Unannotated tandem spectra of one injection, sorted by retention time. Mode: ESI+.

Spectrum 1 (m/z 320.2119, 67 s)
mz = 140.147, 148.116, 149.147, 150.053, 151.039, 161.000, 162.019, 162.938, 165.066, 179.147, 181.024, 189.968, 190.967, 256.053, 263.844, 272.101, 285.934, 286.994, 288.027, 288.839, 290.074, 291.098, 297.859, 298.057, 300.268, 301.073, 302.088, 303.114
INTENSITY = 2, 1, 1, 2, 3, 2, 20, 6, 1, 1, 1, 7, 2, 2, 2, 6, 1, 2, 1, 3, 100, 17, 2, 4, 5, 10, 3, 4

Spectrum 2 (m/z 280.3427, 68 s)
mz = 109.036, 110.068, 120.067, 136.071, 138.067, 147.975, 150.014, 153.012, 153.988, 165.009, 168.020, 176.013, 180.010, 181.020, 182.034, 191.068, 230.052, 231.090, 238.047, 243.138, 245.267, 248.081, 249.060, 250.131, 252.143, 253.001, 262.086
INTENSITY = 1, 1, 3, 2, 1, 5, 3, 10, 5, 1, 1, 1, 100, 4, 12, 1, 1, 1, 1, 1, 1, 1, 4, 1, 3, 1, 2

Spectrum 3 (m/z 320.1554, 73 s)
mz = 160.938, 161.915, 165.006, 166.174, 173.053, 180.996, 189.975, 191.992, 221.209, 226.092, 243.128, 247.928, 250.991, 258.928, 268.959, 272.162, 273.171, 274.178, 275.179, 285.148, 290.064, 291.061, 297.862, 300.053, 300.948, 301.166, 301.992, 307.905
INTENSITY = 2, 22, 3, 1, 1, 5, 12, 2, 2, 2, 4, 1, 2, 2, 2, 6, 2, 2, 2, 1, 100, 11, 4, 5, 5, 2, 4, 2

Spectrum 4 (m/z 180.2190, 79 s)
mz = 119.927, 120.122, 148.026, 152.954, 159.866, 160.135
INTENSITY = 30, 22, 74, 100, 45, 6

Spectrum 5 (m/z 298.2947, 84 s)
mz = 148.094, 153.045, 180.020, 181.018, 182.010, 241.967, 262.100, 263.260, 279.293, 280.039, 281.061
INTENSITY = 1, 3, 56, 6, 4, 1, 2, 1, 12, 100, 10

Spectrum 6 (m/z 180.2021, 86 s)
mz = 120.135, 139.008, 149.053, 149.861, 159.897, 176.925, 177.895
INTENSITY = 78, 100, 16, 5, 45, 4, 12

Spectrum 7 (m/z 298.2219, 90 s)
mz = 150.043, 152.997, 153.997, 180.022, 180.988, 182.034, 183.056, 242.048, 252.088, 278.253, 279.166, 280.039, 281.037
INTENSITY = 1, 3, 1, 55, 7, 2, 1, 1, 1, 1, 10, 100, 6

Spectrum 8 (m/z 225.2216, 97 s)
mz = 103.084, 107.957, 129.018, 133.051, 145.021, 150.932, 164.041, 176.989, 178.928, 180.928, 183.897, 193.991, 200.911, 204.993, 205.865, 206.933
INTENSITY = 29, 6, 3, 5, 4, 40, 1, 7, 7, 12, 12, 21, 19, 51, 6, 100

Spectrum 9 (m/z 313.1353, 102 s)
mz = 121.067, 123.070, 136.835, 140.960, 155.963, 156.959, 165.084, 176.883, 187.007, 189.006, 191.147, 195.085, 200.034, 237.209, 238.116, 240.209, 249.792, 251.086, 255.979, 256.967, 266.878, 269.018, 279.208, 281.178, 282.990, 293.105, 294.924, 297.112
INTENSITY = 12, 28, 15, 16, 17, 14, 17, 13, 14, 14, 13, 14, 57, 14, 35, 15, 23, 17, 100, 19, 15, 14, 12, 18, 20, 26, 22, 39

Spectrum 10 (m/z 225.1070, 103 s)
mz = 135.086, 150.960, 153.053, 164.074, 165.053, 168.928, 177.987, 179.115, 187.959, 188.866, 189.219, 193.990, 195.058, 200.865, 205.011, 205.869, 205.989, 207.008
INTENSITY = 14, 10, 18, 18, 28, 5, 22, 13, 7, 3, 10, 12, 15, 3, 23, 20, 7, 100

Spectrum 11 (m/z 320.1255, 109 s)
mz = 123.959, 151.028, 161.966, 164.916, 181.003, 190.052, 210.956, 212.061, 213.954, 239.928, 243.835, 247.081, 249.053, 252.178, 265.109, 272.083, 273.084, 282.845, 286.981, 288.042, 288.715, 288.990, 290.078, 291.017, 299.959, 301.017, 302.014, 303.146
INTENSITY = 3, 3, 37, 3, 8, 9, 7, 3, 5, 3, 5, 6, 3, 4, 7, 15, 2, 5, 3, 7, 2, 6, 100, 16, 2, 25, 4, 6

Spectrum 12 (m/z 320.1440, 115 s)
mz = 150.065, 161.980, 181.000, 183.916, 190.052, 191.957, 203.959, 211.017, 219.022, 235.038, 241.048, 247.055, 265.099, 268.991, 272.045, 275.009, 283.914, 286.990, 288.278, 289.140, 290.070, 291.157, 300.109, 301.065, 301.216, 302.103, 303.239, 317.366
INTENSITY = 4, 21, 3, 2, 7, 2, 2, 7, 3, 3, 5, 4, 6, 3, 8, 2, 3, 2, 2, 3, 100, 6, 4, 28, 3, 9, 2, 2

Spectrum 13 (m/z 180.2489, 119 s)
mz = 119.915, 121.020, 138.057, 148.924, 153.022, 159.834, 160.866, 164.048
INTENSITY = 1, 100, 52, 3, 11, 31, 7, 2

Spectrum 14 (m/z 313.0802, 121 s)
mz = 122.966, 133.132, 155.991, 159.147, 167.147, 173.084, 198.085, 199.970, 205.071, 227.115, 234.048, 237.213, 238.148, 245.928, 249.053, 252.147, 253.082, 255.939, 257.143, 267.076, 279.058, 281.022, 283.991, 292.807, 293.011, 294.945, 295.991, 297.051
INTENSITY = 12, 22, 12, 13, 11, 15, 14, 60, 11, 12, 28, 16, 16, 15, 20, 11, 29, 100, 42, 25, 13, 14, 19, 13, 73, 35, 14, 55

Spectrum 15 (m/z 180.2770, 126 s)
mz = 120.020, 121.096, 123.000, 132.990, 137.895, 138.138, 147.959, 153.145, 158.857, 159.894, 161.074, 162.022
INTENSITY = 10, 100, 14, 42, 7, 21, 11, 5, 1, 7, 47, 26

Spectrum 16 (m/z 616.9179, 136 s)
mz = 241.928, 290.105, 318.233, 319.037, 320.096, 321.081, 388.090, 400.837, 434.699, 460.005, 488.829, 491.179, 504.211, 518.931, 534.897, 552.624, 553.026, 554.042, 560.553, 569.706, 570.273, 573.053, 584.522, 594.871, 599.027, 600.162, 600.709, 612.274
INTENSITY = 1, 14, 2, 3, 100, 16, 1, 2, 2, 2, 2, 3, 2, 3, 2, 3, 3, 2, 2, 2, 1, 1, 1, 2, 2, 2, 1, 2

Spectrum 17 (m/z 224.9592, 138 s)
mz = 113.874, 113.950, 147.085, 149.034, 149.928, 157.861, 164.084, 164.968, 171.898, 179.052, 186.990, 189.022, 190.018, 194.986, 202.773, 205.006, 205.803, 206.980, 207.172
INTENSITY = 35, 10, 36, 18, 48, 2, 10, 30, 22, 6, 9, 21, 10, 11, 24, 69, 9, 100, 32

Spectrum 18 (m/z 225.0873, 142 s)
mz = 107.926, 111.146, 114.092, 132.897, 141.084, 145.959, 163.928, 164.153, 165.115, 180.084, 180.864, 187.053, 189.053, 195.987, 202.866, 204.924, 205.118, 205.993, 207.002, 208.051, 223.053
INTENSITY = 7, 6, 39, 41, 40, 8, 34, 11, 26, 10, 8, 8, 7, 3, 11, 2, 16, 5, 100, 6, 14

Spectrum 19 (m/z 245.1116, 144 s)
mz = 101.069, 117.111, 120.098, 120.998, 123.021, 123.989, 130.928, 132.928, 135.955, 143.839, 149.053, 161.178, 171.990, 174.085, 180.991, 185.990, 186.194, 187.071, 197.959, 199.021, 201.022, 203.176, 212.986, 215.047, 215.990, 217.025, 225.040, 243.208
INTENSITY = 11, 2, 100, 3, 5, 5, 22, 34, 15, 10, 3, 17, 6, 13, 7, 7, 2, 28, 4, 6, 9, 13, 2, 33, 16, 77, 14, 6

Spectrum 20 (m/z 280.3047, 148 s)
mz = 119.935, 120.101, 121.101, 123.050, 138.090, 139.049, 147.989, 149.063, 150.024, 153.026, 154.019, 164.951, 168.090, 178.063, 180.029, 181.046, 182.044, 182.990, 220.996, 231.012, 231.941, 248.126, 249.027, 252.067, 261.065, 262.140, 263.196, 264.901
INTENSITY = 2, 3, 1, 2, 2, 2, 5, 3, 2, 11, 3, 1, 2, 1, 100, 5, 12, 1, 1, 2, 1, 2, 4, 6, 3, 2, 2, 2

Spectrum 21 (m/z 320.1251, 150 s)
mz = 133.016, 151.039, 159.928, 160.870, 161.953, 164.960, 185.960, 190.024, 191.943, 223.272, 231.048, 233.053, 251.991, 261.084, 272.018, 272.307, 275.053, 277.023, 286.952, 289.076, 290.063, 291.049, 300.039, 301.078, 301.947, 303.033, 304.709, 307.991
INTENSITY = 3, 2, 5, 6, 20, 2, 3, 15, 5, 2, 4, 4, 2, 3, 4, 3, 2, 4, 7, 2, 100, 13, 5, 6, 3, 4, 2, 3

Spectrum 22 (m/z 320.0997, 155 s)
mz = 115.116, 149.947, 161.014, 161.943, 165.053, 182.147, 189.972, 192.023, 208.040, 230.084, 242.022, 247.803, 250.834, 252.054, 262.958, 272.022, 287.095, 287.915, 290.104, 291.098, 291.991, 297.809, 300.083, 301.044, 301.947, 303.129, 303.991, 306.839
INTENSITY = 3, 4, 2, 30, 2, 2, 15, 3, 2, 3, 2, 2, 2, 3, 4, 8, 2, 4, 100, 8, 3, 3, 5, 7, 4, 3, 2, 2

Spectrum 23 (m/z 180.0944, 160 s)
mz = 120.053, 151.116, 152.867, 158.840, 159.950, 160.091, 160.928
INTENSITY = 14, 41, 22, 25, 100, 16, 18

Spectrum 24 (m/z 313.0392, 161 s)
mz = 109.133, 121.147, 139.098, 151.080, 159.991, 169.928, 190.910, 199.969, 201.120, 211.981, 213.068, 219.031, 239.118, 253.111, 255.989, 257.174, 258.156, 267.084, 272.022, 281.742, 283.178, 291.773, 292.936, 293.969, 295.037, 295.804, 296.121, 297.113
INTENSITY = 42, 37, 37, 39, 34, 26, 41, 78, 28, 32, 32, 23, 48, 29, 77, 27, 66, 36, 35, 33, 27, 31, 41, 54, 64, 26, 24, 100

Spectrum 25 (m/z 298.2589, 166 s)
mz = 120.149, 133.088, 148.005, 153.037, 170.056, 180.052, 181.028, 182.060, 183.054, 188.131, 242.008, 252.071, 263.225, 279.092, 280.033, 281.031
INTENSITY = 1, 1, 2, 3, 1, 59, 6, 5, 2, 1, 2, 2, 1, 7, 100, 10

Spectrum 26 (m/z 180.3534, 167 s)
mz = 122.960, 150.049, 152.084, 152.978, 159.942, 161.861, 162.959
INTENSITY = 53, 20, 44, 100, 58, 7, 36

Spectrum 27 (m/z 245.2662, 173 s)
mz = 112.084, 116.053, 120.028, 125.084, 130.053, 135.022, 159.052, 161.205, 163.081, 173.052, 187.116, 195.084, 199.053, 200.116, 203.130, 209.116, 209.866, 215.061, 217.086, 217.272, 224.957, 225.991
INTENSITY = 9, 12, 100, 26, 21, 35, 10, 3, 3, 5, 12, 14, 9, 38, 41, 11, 24, 28, 59, 24, 63, 33

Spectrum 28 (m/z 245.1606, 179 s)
mz = 107.048, 120.079, 136.142, 151.053, 158.966, 159.177, 170.021, 180.958, 189.053, 199.017, 201.021, 201.256, 209.022, 215.056, 216.084, 217.064, 220.773, 224.979, 225.141, 225.925, 228.085
INTENSITY = 2, 100, 2, 5, 12, 7, 3, 5, 14, 2, 10, 4, 22, 9, 29, 95, 16, 30, 3, 17, 16

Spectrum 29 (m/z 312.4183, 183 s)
mz = 117.099, 134.991, 137.087, 145.049, 146.007, 149.079, 156.005, 161.958, 175.904, 176.110, 177.009, 178.000, 178.171, 188.005, 189.046, 206.028, 210.928, 216.931, 237.213, 249.209, 253.117, 256.987, 259.107, 266.978, 293.068, 293.943, 295.171, 296.015
INTENSITY = 6, 2, 4, 74, 7, 2, 4, 4, 2, 3, 100, 10, 2, 61, 5, 7, 2, 2, 3, 2, 2, 2, 2, 5, 4, 5, 8, 3

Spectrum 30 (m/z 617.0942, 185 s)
mz = 288.951, 290.080, 291.045, 318.093, 319.014, 320.056, 321.085, 367.241, 374.147, 428.678, 440.156, 453.789, 502.272, 541.928, 553.929, 555.020, 555.782, 559.834, 569.807, 570.155, 575.147, 584.812, 587.930, 590.351, 597.772, 598.201, 598.903, 601.772
INTENSITY = 2, 11, 2, 4, 5, 100, 17, 3, 3, 2, 2, 2, 2, 2, 3, 2, 2, 2, 2, 3, 2, 2, 2, 4, 4, 2, 2, 2

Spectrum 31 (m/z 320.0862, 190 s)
mz = 143.021, 148.022, 160.952, 161.988, 165.073, 166.990, 189.935, 190.114, 192.020, 206.084, 240.866, 260.991, 262.012, 265.334, 272.040, 279.045, 288.103, 290.067, 291.088, 295.040, 297.782, 299.948, 300.132, 301.127, 302.042, 302.760, 303.184, 316.803
INTENSITY = 4, 2, 3, 24, 2, 4, 9, 2, 5, 3, 3, 3, 2, 4, 7, 2, 4, 100, 17, 4, 7, 12, 6, 8, 9, 5, 6, 2

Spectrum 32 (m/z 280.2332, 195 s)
mz = 120.056, 136.073, 138.065, 143.049, 148.067, 148.981, 150.015, 153.003, 154.022, 176.061, 180.002, 181.028, 182.026, 183.938, 196.082, 204.095, 204.963, 220.128, 230.013, 231.133, 245.041, 248.033, 249.039, 252.058, 261.014, 262.038, 263.178
INTENSITY = 4, 1, 2, 1, 6, 1, 2, 12, 3, 1, 100, 3, 11, 1, 1, 1, 2, 2, 3, 2, 2, 4, 3, 3, 2, 4, 1

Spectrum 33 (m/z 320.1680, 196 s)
mz = 141.115, 151.053, 161.995, 162.960, 166.976, 181.091, 182.045, 187.053, 188.084, 189.958, 191.121, 192.067, 195.834, 205.897, 220.106, 230.022, 241.844, 271.947, 272.113, 273.000, 290.065, 291.072, 297.713, 299.987, 301.024, 302.090, 302.957, 303.188
INTENSITY = 3, 2, 18, 2, 2, 2, 3, 2, 2, 6, 3, 2, 2, 3, 2, 2, 2, 7, 4, 3, 100, 11, 5, 2, 3, 8, 3, 2

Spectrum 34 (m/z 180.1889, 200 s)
mz = 102.135, 120.076, 147.892, 151.001, 160.007, 160.156, 160.834, 163.053
INTENSITY = 2, 30, 7, 51, 100, 11, 20, 54

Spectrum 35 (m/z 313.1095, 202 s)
mz = 117.084, 121.056, 145.049, 146.022, 154.051, 155.944, 168.992, 172.151, 189.123, 191.084, 211.910, 218.116, 237.178, 242.115, 255.977, 256.975, 264.991, 267.232, 268.873, 283.044, 292.679, 292.961, 293.296, 295.081, 295.773, 296.209, 297.017, 307.115
INTENSITY = 25, 30, 38, 30, 33, 45, 58, 26, 35, 17, 23, 35, 17, 16, 100, 30, 24, 35, 25, 19, 26, 41, 28, 94, 24, 92, 58, 21

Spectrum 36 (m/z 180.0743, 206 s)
mz = 107.021, 119.943, 153.079, 158.864, 160.052, 160.865
INTENSITY = 41, 100, 11, 28, 33, 40

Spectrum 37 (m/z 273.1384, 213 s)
mz = 113.128, 128.928, 141.116, 143.012, 144.073, 158.995, 186.147, 187.147, 194.963, 202.959, 211.116, 215.053, 226.100, 226.964, 231.085, 235.022, 237.071, 239.303, 240.028, 244.999, 251.991, 253.019, 253.974, 254.138, 255.019, 256.018, 257.242, 262.835
INTENSITY = 9, 11, 8, 8, 34, 8, 7, 7, 30, 7, 10, 6, 10, 9, 6, 6, 24, 6, 14, 9, 10, 22, 17, 11, 100, 9, 6, 6

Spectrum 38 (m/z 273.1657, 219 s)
mz = 103.021, 123.959, 144.030, 155.054, 159.115, 162.082, 170.084, 176.990, 190.084, 199.147, 213.109, 214.928, 224.959, 226.073, 226.990, 228.080, 231.896, 232.064, 235.022, 237.213, 239.053, 245.157, 253.116, 254.072, 254.237, 255.070, 256.005, 257.205
INTENSITY = 9, 10, 78, 22, 9, 17, 8, 24, 9, 18, 13, 8, 11, 28, 8, 45, 30, 10, 10, 9, 8, 32, 14, 40, 25, 100, 36, 34

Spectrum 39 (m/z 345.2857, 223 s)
mz = 169.030, 170.033, 309.072, 313.042, 314.055, 327.042, 328.022
INTENSITY = 18, 2, 2, 100, 17, 9, 3

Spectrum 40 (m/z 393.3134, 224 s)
mz = 148.964, 212.079, 215.978, 268.061, 268.267, 269.072, 281.182, 293.056, 300.018, 301.025, 302.076, 303.078, 315.071, 339.363, 342.974, 343.804, 345.159, 349.866, 352.138, 360.143, 361.025, 362.053, 364.178, 374.084, 375.013, 376.029, 376.350, 377.220
INTENSITY = 13, 18, 35, 24, 9, 11, 12, 21, 100, 20, 10, 16, 10, 11, 21, 11, 14, 10, 11, 13, 32, 11, 10, 26, 32, 12, 17, 35

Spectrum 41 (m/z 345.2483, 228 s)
mz = 169.046, 313.070, 314.094, 326.179, 327.079, 327.978
INTENSITY = 8, 100, 16, 3, 11, 3

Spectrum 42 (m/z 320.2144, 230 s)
mz = 109.114, 137.153, 150.865, 161.943, 165.136, 177.116, 181.062, 189.978, 191.021, 208.897, 215.118, 247.065, 251.014, 257.053, 259.272, 268.893, 272.064, 289.072, 290.041, 291.056, 292.897, 296.834, 298.992, 300.144, 301.092, 303.128, 305.789, 310.052
INTENSITY = 2, 2, 2, 6, 3, 2, 8, 15, 2, 3, 2, 2, 5, 2, 2, 2, 11, 5, 100, 10, 2, 5, 3, 10, 12, 7, 2, 3

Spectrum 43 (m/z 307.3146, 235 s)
mz = 113.120, 114.120, 115.126, 131.126, 132.110, 144.976, 151.089, 157.084, 158.057, 177.011, 178.027, 247.131, 248.110, 289.111, 290.154
INTENSITY = 15, 19, 10, 45, 4, 7, 1, 23, 1, 100, 8, 1, 1, 2, 1

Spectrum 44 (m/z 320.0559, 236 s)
mz = 150.034, 159.084, 160.991, 162.009, 162.991, 174.178, 180.970, 189.964, 208.928, 241.145, 248.084, 256.007, 259.019, 268.053, 272.056, 273.959, 275.897, 285.106, 288.075, 290.065, 291.151, 297.741, 300.080, 300.188, 302.071, 302.712, 303.079, 315.303
INTENSITY = 3, 3, 8, 24, 3, 6, 5, 14, 3, 5, 3, 4, 8, 5, 4, 4, 3, 6, 3, 100, 16, 4, 14, 3, 7, 3, 4, 3

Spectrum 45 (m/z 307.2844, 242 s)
mz = 113.099, 114.055, 115.137, 127.959, 131.089, 132.052, 140.084, 144.965, 145.154, 157.056, 176.984, 177.950, 189.990, 192.074, 193.999, 216.031, 233.991, 235.974, 260.054, 262.175, 273.866, 279.070, 280.047, 287.084, 288.118, 289.065, 290.065, 291.084
INTENSITY = 16, 15, 30, 4, 45, 10, 4, 6, 4, 46, 100, 6, 4, 4, 8, 4, 5, 8, 7, 4, 7, 5, 8, 6, 6, 23, 6, 4

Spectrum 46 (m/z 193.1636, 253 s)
mz = 103.085, 161.021, 167.923, 172.072, 177.147
INTENSITY = 73, 43, 11, 5, 100

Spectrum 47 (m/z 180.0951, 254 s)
mz = 117.991, 119.955, 123.156, 152.021, 152.904, 153.133, 155.924, 158.990, 159.994, 160.152, 161.033, 162.928, 170.835
INTENSITY = 17, 8, 72, 49, 100, 14, 8, 56, 30, 6, 45, 76, 65

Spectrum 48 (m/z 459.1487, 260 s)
mz = 176.970, 236.952, 308.111, 310.117, 338.039, 343.083, 358.113, 371.164, 383.074, 384.991, 400.027, 410.060, 411.988, 414.062, 416.098, 423.078, 423.927, 426.128, 428.088, 431.074, 435.915, 437.780, 439.090, 440.000, 440.184, 441.098, 442.164, 443.170
INTENSITY = 19, 11, 13, 21, 10, 17, 16, 11, 11, 11, 22, 8, 10, 13, 17, 72, 17, 14, 9, 9, 12, 10, 17, 27, 17, 100, 43, 27

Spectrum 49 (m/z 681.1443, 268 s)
mz = 209.988, 340.370, 352.050, 353.015, 383.991, 401.929, 417.382, 420.080, 431.049, 504.991, 528.074, 550.739, 564.053, 601.054, 617.181, 618.099, 619.044, 625.178, 626.397, 634.803, 643.084, 644.973, 646.051, 654.209, 661.774, 662.150, 662.820, 664.078
INTENSITY = 11, 7, 100, 34, 7, 7, 10, 8, 11, 8, 8, 7, 9, 10, 16, 13, 8, 8, 7, 7, 10, 10, 9, 7, 7, 11, 14, 8

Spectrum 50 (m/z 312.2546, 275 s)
mz = 109.146, 118.147, 133.004, 145.011, 155.882, 171.059, 176.987, 177.942, 187.964, 188.991, 190.066, 195.122, 204.902, 225.209, 229.101, 243.084, 253.132, 256.054, 264.143, 265.005, 270.091, 276.053, 280.960, 281.275, 282.974, 293.107, 294.080, 295.002
INTENSITY = 4, 4, 3, 14, 9, 5, 100, 3, 9, 8, 6, 7, 5, 4, 3, 3, 4, 21, 4, 9, 4, 4, 3, 4, 5, 16, 4, 12

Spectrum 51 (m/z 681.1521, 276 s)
mz = 210.174, 259.051, 260.028, 261.100, 262.032, 360.772, 381.966, 441.088, 441.961, 442.263, 443.087, 444.083, 524.840, 595.696, 617.026, 617.867, 618.179, 619.190, 633.173, 634.820, 636.003, 642.982, 643.873, 661.209, 662.106, 663.093, 663.997, 665.215
INTENSITY = 7, 7, 9, 9, 14, 7, 8, 6, 6, 6, 100, 33, 6, 6, 24, 7, 8, 8, 9, 6, 7, 6, 6, 12, 17, 9, 9, 22

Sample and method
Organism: Fungi
Mass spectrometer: amaZon X
Preparation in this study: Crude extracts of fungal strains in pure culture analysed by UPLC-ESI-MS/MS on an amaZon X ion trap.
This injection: setting: root endosphere isolate; material: crude extract of pure fungal culture; method: UPLC-ESI-MS/MS, amaZon X
Title: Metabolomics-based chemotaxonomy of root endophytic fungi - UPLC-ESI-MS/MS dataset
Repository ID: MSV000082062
